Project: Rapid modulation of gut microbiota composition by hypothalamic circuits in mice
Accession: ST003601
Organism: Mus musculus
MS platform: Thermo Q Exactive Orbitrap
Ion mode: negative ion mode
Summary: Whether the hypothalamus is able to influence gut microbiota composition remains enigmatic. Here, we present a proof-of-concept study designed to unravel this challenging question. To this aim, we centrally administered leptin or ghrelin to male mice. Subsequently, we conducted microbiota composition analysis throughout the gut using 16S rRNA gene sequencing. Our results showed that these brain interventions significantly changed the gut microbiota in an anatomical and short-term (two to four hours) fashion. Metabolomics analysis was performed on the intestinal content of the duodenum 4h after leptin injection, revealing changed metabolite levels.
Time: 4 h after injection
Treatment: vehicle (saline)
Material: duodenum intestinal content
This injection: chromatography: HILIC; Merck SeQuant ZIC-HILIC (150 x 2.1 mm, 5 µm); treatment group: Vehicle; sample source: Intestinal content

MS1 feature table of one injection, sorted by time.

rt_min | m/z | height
19.45 | 159.9874 | 4.1e4
19.45 | 88.0045 | 4.1e4
19.45 | 143.0723 | 3.3e4
19.51 | 265.9503 | 7.4e4
19.51 | 229.0060 | 6.7e4
19.51 | 132.0314 | 5.4e4
19.51 | 235.9264 | 4.4e4
19.51 | 217.9920 | 3.8e4
19.51 | 265.8770 | 3.5e4
19.51 | 243.0622 | 3.3e4
19.51 | 135.0464 | 3.3e4
19.56 | 161.8768 | 2.6e5
19.56 | 224.9998 | 5.4e4
19.56 | 116.9084 | 4.9e4
19.56 | 131.0474 | 3.5e4
19.56 | 159.0673 | 3.1e4
19.61 | 94.0121 | 8.4e4
19.61 | 255.8220 | 6.4e4
19.61 | 173.0940 | 5.1e4
19.61 | 124.8922 | 4.7e4
19.61 | 256.9369 | 2.9e4
19.67 | 204.9250 | 6.2e4
19.67 | 264.9344 | 4.6e4
19.67 | 142.9973 | 3.3e4
19.67 | 451.2698 | 3.2e4
19.72 | 241.8991 | 5.0e5
19.72 | 68.9958 | 3.2e5
19.72 | 185.8665 | 3.2e5
19.72 | 174.0029 | 2.6e5
19.72 | 243.8992 | 1.7e5
19.72 | 113.0257 | 6.7e4
19.72 | 124.9851 | 5.6e4
19.72 | 238.9319 | 5.5e4
19.72 | 115.0161 | 5.2e4
19.72 | 343.8938 | 5.2e4
19.72 | 159.9662 | 4.4e4
19.72 | 181.9481 | 4.4e4
19.72 | 191.8628 | 3.4e4
19.72 | 154.9294 | 3.3e4
19.77 | 216.8773 | 7.3e5
